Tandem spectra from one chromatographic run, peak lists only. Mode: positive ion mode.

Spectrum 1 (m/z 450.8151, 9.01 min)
MZ                    Relative intensity
===========================================
133.0850              100
177.1109              55
189.0405              33
207.0608              28
233.0724              46
251.0811              25
277.1009              34
289.1595              28
333.1836              73
437.2389              36

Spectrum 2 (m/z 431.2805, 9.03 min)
MZ                    Relative intensity
===========================================
297.2786              12
298.2829              4
311.2947              100
312.2973              25
313.2996              3
431.2809              10

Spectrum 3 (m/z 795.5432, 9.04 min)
MZ                    Relative intensity
===========================================
133.0839              1
177.1141              1
406.2569              1
406.7599              2
795.5421              100

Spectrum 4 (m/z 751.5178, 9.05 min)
MZ                    Relative intensity
===========================================
751.5175              100

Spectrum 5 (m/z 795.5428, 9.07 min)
MZ                    Relative intensity
===========================================
708.5139              2
795.5435              100

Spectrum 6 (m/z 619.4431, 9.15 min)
MZ                    Relative intensity
===========================================
619.4438              100

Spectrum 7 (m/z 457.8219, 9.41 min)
MZ                    Relative intensity
===========================================
133.0861              25
144.0761              38
177.1127              28
309.2812              100
310.2796              29
333.1881              23

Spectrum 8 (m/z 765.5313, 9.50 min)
MZ                    Relative intensity
===========================================
765.5327              100

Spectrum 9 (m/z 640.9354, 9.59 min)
MZ                    Relative intensity
===========================================
133.0870              100
144.0753              50
166.0906              31
177.1126              55
188.1073              27
221.1403              22
283.2630              43
333.1835              38
377.2132              30
419.2262              18

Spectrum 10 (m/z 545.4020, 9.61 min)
MZ                    Relative intensity
===========================================
545.4027              100

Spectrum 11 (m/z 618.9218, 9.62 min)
MZ                    Relative intensity
===========================================
133.0856              82
144.0752              45
166.0901              66
177.1115              100
221.1426              20
289.1674              22
333.1887              65
377.2101              61
421.2430              20
617.4212              24

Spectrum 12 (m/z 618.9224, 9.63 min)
MZ                    Relative intensity
===========================================
133.0856              59
144.0770              96
166.0909              58
177.1106              100
188.1012              48
221.1383              32
230.1442              28
333.1866              44
377.2173              52

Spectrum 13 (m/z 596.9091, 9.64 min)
MZ                    Relative intensity
===========================================
133.0856              100
144.0760              37
166.0876              61
177.1118              51
188.1009              31
221.1364              32
289.1551              32
333.1921              45
377.2135              38
595.3230              33

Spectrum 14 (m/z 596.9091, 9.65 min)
MZ                    Relative intensity
===========================================
133.0850              100
144.0749              42
166.0883              26
177.1124              66
188.0986              23
289.1618              26
333.1872              60
377.2139              45
378.2161              25
525.2911              26

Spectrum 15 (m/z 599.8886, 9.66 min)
MZ                    Relative intensity
===========================================
133.0882              6
144.0767              6
167.0927              4
177.1121              7
215.1250              7
221.1403              4
311.2926              6
333.1901              7
377.2127              6
599.8895              100

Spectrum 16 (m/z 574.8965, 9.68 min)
MZ                    Relative intensity
===========================================
133.0858              100
144.0759              68
155.0980              24
166.0910              33
177.1122              82
210.1175              20
333.1892              44
377.2126              35
421.2387              31
485.3593              23

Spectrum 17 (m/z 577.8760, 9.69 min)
MZ                    Relative intensity
===========================================
133.0849              7
144.0780              6
166.0907              7
289.1685              6
333.1894              5
377.2185              7
420.2336              4
421.2455              4
525.2870              5
577.8760              100

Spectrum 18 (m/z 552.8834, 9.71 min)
MZ                    Relative intensity
===========================================
102.0665              18
124.0825              17
133.0858              100
144.0760              71
166.0897              51
177.1130              49
188.1037              15
333.1877              47
377.2130              36
421.2417              30

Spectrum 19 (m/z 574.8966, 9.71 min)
MZ                    Relative intensity
===========================================
133.0850              100
166.0901              44
177.1097              56
377.2101              54
533.8421              43

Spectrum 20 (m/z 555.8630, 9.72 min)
MZ                    Relative intensity
===========================================
133.0851              5
144.0777              6
166.0914              4
177.1129              8
221.1368              4
289.1592              5
333.1939              3
377.2214              6
378.2214              3
555.8627              100

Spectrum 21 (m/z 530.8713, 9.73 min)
MZ                    Relative intensity
===========================================
102.0669              23
133.0857              62
144.0776              91
166.0899              34
177.1120              100
221.1400              25
289.1629              22
333.1880              39
377.2126              37
525.2910              27

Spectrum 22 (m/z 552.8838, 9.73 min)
MZ                    Relative intensity
===========================================
133.0862              95
144.0761              100
166.0900              58
177.1116              57
188.1057              37
221.1388              42
333.1902              44
375.2018              28
377.2194              46
421.2437              35

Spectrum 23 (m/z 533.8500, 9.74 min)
MZ                    Relative intensity
===========================================
133.0843              6
144.0774              5
166.0879              5
177.1124              7
188.1001              4
283.2732              3
333.1882              5
377.2124              4
525.2886              4
533.8494              100

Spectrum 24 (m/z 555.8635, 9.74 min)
MZ                    Relative intensity
===========================================
133.0875              11
177.1121              19
555.8614              100

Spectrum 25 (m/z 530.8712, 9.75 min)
MZ                    Relative intensity
===========================================
133.0854              100
144.0761              98
166.0890              41
177.1128              83
188.1047              34
289.1632              33
333.1897              47
375.1968              43
377.2186              71
481.2625              26

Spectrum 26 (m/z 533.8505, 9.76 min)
MZ                    Relative intensity
===========================================
133.0862              8
144.0762              10
177.1133              7
289.1591              5
326.3073              6
377.2133              8
481.2618              4
525.2853              6
531.3866              8
533.8485              100

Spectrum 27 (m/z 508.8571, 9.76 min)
MZ                    Relative intensity
===========================================
133.0859              100
134.0913              35
144.0757              59
166.0878              28
177.1139              55
188.1024              23
221.1392              37
333.1863              33
377.2158              43
421.2395              20

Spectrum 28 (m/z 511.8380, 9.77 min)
MZ                    Relative intensity
===========================================
133.0848              6
144.0751              4
166.0895              3
177.1122              5
221.1380              4
333.1908              4
377.2152              5
481.2635              3
509.3342              4
511.8371              100

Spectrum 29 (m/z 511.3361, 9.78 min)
MZ                    Relative intensity
===========================================
133.0866              4
144.0765              6
166.0898              3
177.1115              8
188.1021              3
289.1646              3
333.1887              4
377.2144              3
419.2268              2
511.3356              100

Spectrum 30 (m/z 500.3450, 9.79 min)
MZ                    Relative intensity
===========================================
102.0683              73
133.0836              62
166.0921              49
177.1112              59
289.1625              43
333.1879              81
377.2145              100
419.2263              50
427.2901              43
482.2754              51

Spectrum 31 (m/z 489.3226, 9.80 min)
MZ                    Relative intensity
===========================================
133.0858              4
144.0770              5
166.0884              2
177.1123              5
211.2405              2
333.1868              7
375.1978              2
377.2168              5
481.2631              4
489.3217              100

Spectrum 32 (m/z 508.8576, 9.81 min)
MZ                    Relative intensity
===========================================
133.0865              84
144.0769              100
166.0887              35
177.1134              98
289.1581              41
333.1873              44
375.1923              33
378.2119              45
419.2187              40
481.2575              41

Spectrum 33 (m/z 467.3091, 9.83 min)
MZ                    Relative intensity
===========================================
102.0646              3
133.0878              5
144.0755              4
177.1114              5
333.1906              8
377.2155              5
437.2382              4
464.3008              2
464.7981              4
467.3092              100

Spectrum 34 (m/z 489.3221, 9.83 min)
MZ                    Relative intensity
===========================================
133.0857              6
144.0777              7
177.1100              7
188.0991              4
333.1881              6
377.2190              4
481.2628              3
486.8188              3
487.3569              6
489.3203              100

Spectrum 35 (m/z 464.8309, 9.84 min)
MZ                    Relative intensity
===========================================
133.0862              97
144.0751              55
166.0907              44
177.1124              100
221.1374              35
233.0720              36
289.1610              40
333.1859              53
375.2012              26
377.2144              57

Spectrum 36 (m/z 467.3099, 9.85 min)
MZ                    Relative intensity
===========================================
133.0863              8
144.0762              3
166.0888              4
177.1118              5
217.1022              5
221.1383              3
333.1909              8
375.2053              3
377.2110              4
467.3090              100

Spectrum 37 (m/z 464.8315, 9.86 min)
MZ                    Relative intensity
===========================================
133.0861              100
144.0756              83
166.0869              65
177.1136              85
221.1359              57
377.2212              58

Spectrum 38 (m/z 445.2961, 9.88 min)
MZ                    Relative intensity
===========================================
311.2937              8
437.2342              10
445.2939              100

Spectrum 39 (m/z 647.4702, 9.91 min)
MZ                    Relative intensity
===========================================
647.4702              100

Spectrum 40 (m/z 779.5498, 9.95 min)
MZ                    Relative intensity
===========================================
779.5485              100

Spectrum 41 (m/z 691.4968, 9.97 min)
MZ                    Relative intensity
===========================================
177.1129              2
691.4962              100

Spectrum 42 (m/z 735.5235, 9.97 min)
MZ                    Relative intensity
===========================================
178.1159              1
735.5225              100

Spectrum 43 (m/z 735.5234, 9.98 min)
MZ                    Relative intensity
===========================================
735.5234              100

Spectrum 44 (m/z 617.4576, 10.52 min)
MZ                    Relative intensity
===========================================
617.4594              100

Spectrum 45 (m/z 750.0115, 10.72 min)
MZ                    Relative intensity
===========================================
133.0845              84
144.0768              48
166.0891              63
177.1112              100
188.1000              45
377.2153              42

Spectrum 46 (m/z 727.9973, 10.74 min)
MZ                    Relative intensity
===========================================
133.0865              100
134.0860              29
144.0768              57
166.0883              39
177.1111              84
188.0993              51
210.1150              31
221.1373              39
377.2222              29
421.2286              35

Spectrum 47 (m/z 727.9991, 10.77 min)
MZ                    Relative intensity
===========================================
117.0924              32
133.0847              81
144.0764              100
166.0872              56
177.1102              70
178.1206              33
188.1009              45
221.1391              30
377.2106              35

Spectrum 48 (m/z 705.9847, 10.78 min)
MZ                    Relative intensity
===========================================
133.0874              56
144.0764              74
161.1156              24
166.0900              100
177.1123              85
188.1006              28
210.1167              56
221.1380              23
232.1275              24
421.2389              44

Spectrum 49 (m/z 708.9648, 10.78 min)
MZ                    Relative intensity
===========================================
133.0875              8
144.0766              9
166.0892              9
177.1121              6
188.1008              7
333.1867              5
377.2174              5
421.2421              4
463.2576              5
708.9641              100

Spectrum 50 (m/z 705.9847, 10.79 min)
MZ                    Relative intensity
===========================================
133.0849              100
144.0750              45
166.0899              76
177.1114              62
188.1004              67
221.1407              25
333.1916              43
377.2177              47
421.2425              38
455.3190              30

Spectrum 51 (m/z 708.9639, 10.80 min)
MZ                    Relative intensity
===========================================
117.0939              4
144.0753              4
177.1137              7
210.1133              6
221.1413              6
333.1941              6
377.2191              8
421.2455              6
701.3956              4
708.9637              100

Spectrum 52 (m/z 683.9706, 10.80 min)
MZ                    Relative intensity
===========================================
133.0854              83
144.0771              53
155.0963              25
166.0896              38
175.0966              29
177.1107              100
221.1370              44
421.2428              41
435.2260              25
499.3479              30

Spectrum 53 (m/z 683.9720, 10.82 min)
MZ                    Relative intensity
===========================================
133.0857              100
144.0766              91
166.0910              37
177.1125              54
188.1021              50
221.1403              47
289.1648              33
377.2157              29
419.2243              29
421.2409              30

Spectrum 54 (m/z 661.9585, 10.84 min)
MZ                    Relative intensity
===========================================
133.0854              95
144.0764              55
166.0896              43
177.1122              100
188.1046              21
221.1385              40
333.1890              32
377.2142              29
421.2481              24
659.4745              34

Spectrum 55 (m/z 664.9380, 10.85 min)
MZ                    Relative intensity
===========================================
133.0872              6
144.0757              7
166.0886              7
177.1129              5
188.0999              4
199.0959              3
311.2991              3
377.2160              3
421.2447              4
664.9368              100

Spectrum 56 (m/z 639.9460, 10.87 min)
MZ                    Relative intensity
===========================================
133.0855              100
144.0763              73
166.0888              59
177.1127              100
188.1003              29
221.1415              33
283.2637              64
377.2119              63
419.2268              32
421.2395              35

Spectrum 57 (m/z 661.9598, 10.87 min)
MZ                    Relative intensity
===========================================
133.0863              75
144.0779              24
166.0903              47
177.1134              75
188.1008              32
210.1184              25
375.1967              27
421.2380              28
657.3642              25
659.4711              100

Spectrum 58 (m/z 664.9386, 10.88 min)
MZ                    Relative intensity
===========================================
133.0852              8
177.1111              9
309.2772              6
311.2909              5
333.1931              5
421.2425              5
485.3397              4
664.9371              100

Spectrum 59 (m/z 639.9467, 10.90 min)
MZ                    Relative intensity
===========================================
133.0851              83
144.0766              100
166.0900              23
177.1131              52
188.1016              21
221.1414              17
283.2666              41
333.1900              27
377.2186              39
421.2433              32

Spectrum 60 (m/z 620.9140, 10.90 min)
MZ                    Relative intensity
===========================================
133.0853              6
144.0761              7
166.0869              4
177.1134              5
188.0964              4
377.2146              3
613.3324              3
620.9103              100

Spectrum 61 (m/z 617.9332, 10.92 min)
MZ                    Relative intensity
===========================================
133.0859              83
144.0766              100
155.0989              29
166.0876              85
177.1112              69
188.1040              30
333.1883              27
377.2161              51
421.2376              27
615.4422              61

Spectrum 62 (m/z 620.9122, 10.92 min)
MZ                    Relative intensity
===========================================
133.0847              3
144.0780              3
166.0889              7
177.1105              6
188.0997              3
221.1432              3
377.2148              4
421.2405              3
457.3210              2
620.9113              100

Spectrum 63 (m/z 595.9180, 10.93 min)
MZ                    Relative intensity
===========================================
124.0802              20
133.0854              79
144.0755              39
166.0907              67
177.1104              100
188.1031              45
221.1397              30
333.1968              21
377.2087              21
569.3128              28

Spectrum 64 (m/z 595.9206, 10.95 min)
MZ                    Relative intensity
===========================================
133.0872              100
144.0764              47
166.0889              29
177.1116              77
188.1012              48
221.1375              32
333.1878              27
377.2163              55
421.2470              52
569.3134              36

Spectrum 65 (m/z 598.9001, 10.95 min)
MZ                    Relative intensity
===========================================
133.0853              8
144.0761              9
166.0867              6
177.1126              10
421.2392              3
463.2505              4
598.8987              100

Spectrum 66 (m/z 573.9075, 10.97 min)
MZ                    Relative intensity
===========================================
133.0865              100
144.0763              45
166.0896              38
177.1114              87
188.1027              31
221.1354              29
333.1899              28
377.2167              25
421.2452              26
571.4177              32

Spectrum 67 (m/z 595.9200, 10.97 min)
MZ                    Relative intensity
===========================================
133.0857              100
144.0778              66
166.0859              46
177.1133              64
178.1144              46
188.1012              30
210.1192              47
215.1288              32
377.2210              27

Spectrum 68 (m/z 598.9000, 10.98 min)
MZ                    Relative intensity
===========================================
133.0851              10
144.0760              9
177.1117              7
333.1854              12
598.9006              100

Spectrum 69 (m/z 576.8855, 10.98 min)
MZ                    Relative intensity
===========================================
133.0877              5
144.0758              6
177.1070              7
378.2195              5
569.3188              4
570.3243              4
576.8865              100

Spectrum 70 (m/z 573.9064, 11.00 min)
MZ                    Relative intensity
===========================================
124.0793              52
133.0854              95
144.0751              75
166.0901              86
177.1119              100
188.1032              31
377.2189              59
378.2096              31
569.3107              88
571.4172              36

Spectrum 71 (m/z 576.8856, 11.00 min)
MZ                    Relative intensity
===========================================
133.0863              6
177.1107              7
333.1862              6
377.2151              6
569.3007              5
576.8854              100

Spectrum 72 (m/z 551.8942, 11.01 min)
MZ                    Relative intensity
===========================================
133.0850              100
144.0772              95
166.0901              66
177.1127              65
188.1013              26
333.1926              36
377.2137              42
421.2444              22
525.2856              22

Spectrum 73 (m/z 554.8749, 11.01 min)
MZ                    Relative intensity
===========================================
133.0841              8
144.0765              7
166.0886              6
171.1360              5
177.1114              11
199.1674              5
283.2608              8
311.2935              8
421.2337              7
554.8734              100

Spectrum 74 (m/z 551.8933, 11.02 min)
MZ                    Relative intensity
===========================================
124.0809              34
133.0848              100
144.0770              58
166.0907              47
177.1116              59
333.1863              44
377.2143              38
421.2315              27
465.2619              21
525.2963              26

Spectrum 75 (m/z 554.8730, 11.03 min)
MZ                    Relative intensity
===========================================
133.0847              8
144.0752              6
177.1107              9
188.0994              5
221.1370              10
283.2654              14
311.2949              8
377.2137              5
421.2421              6
554.8727              100

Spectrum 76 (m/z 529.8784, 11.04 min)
MZ                    Relative intensity
===========================================
133.0831              86
144.0750              100
166.0897              95
177.1107              72
210.1102              50
221.1433              47
421.2415              65
481.2686              72
501.3280              56
525.2838              56

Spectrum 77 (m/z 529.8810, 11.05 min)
MZ                    Relative intensity
===========================================
133.0859              100
144.0760              65
166.0925              33
177.1114              69
221.1432              34
289.1628              24
333.1886              44
377.2122              42
421.2400              24
525.2778              37

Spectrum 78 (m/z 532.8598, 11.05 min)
MZ                    Relative intensity
===========================================
133.0861              8
144.0758              9
166.0899              6
177.1141              9
481.2521              6
525.2904              7
532.8593              100

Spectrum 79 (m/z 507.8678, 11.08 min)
MZ                    Relative intensity
===========================================
133.0856              85
144.0755              70
166.0892              100
177.1124              68
188.1020              46
377.2114              53
421.2431              40
481.2560              91

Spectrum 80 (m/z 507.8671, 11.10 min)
MZ                    Relative intensity
===========================================
133.0854              61
144.0761              56
166.0882              45
177.1123              100
221.1351              46
333.1861              76
419.2162              50
421.2470              33
481.2642              37

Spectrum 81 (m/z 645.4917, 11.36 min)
MZ                    Relative intensity
===========================================
645.4908              100

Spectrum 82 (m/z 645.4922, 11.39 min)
MZ                    Relative intensity
===========================================
645.4911              100

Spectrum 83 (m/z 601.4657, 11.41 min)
MZ                    Relative intensity
===========================================
601.4654              100

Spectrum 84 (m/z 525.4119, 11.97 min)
MZ                    Relative intensity
===========================================
522.5964              19
523.5986              21
525.4114              100

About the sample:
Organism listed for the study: Homo sapiens
MS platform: maXis
Run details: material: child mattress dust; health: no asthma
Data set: Mattress Dust
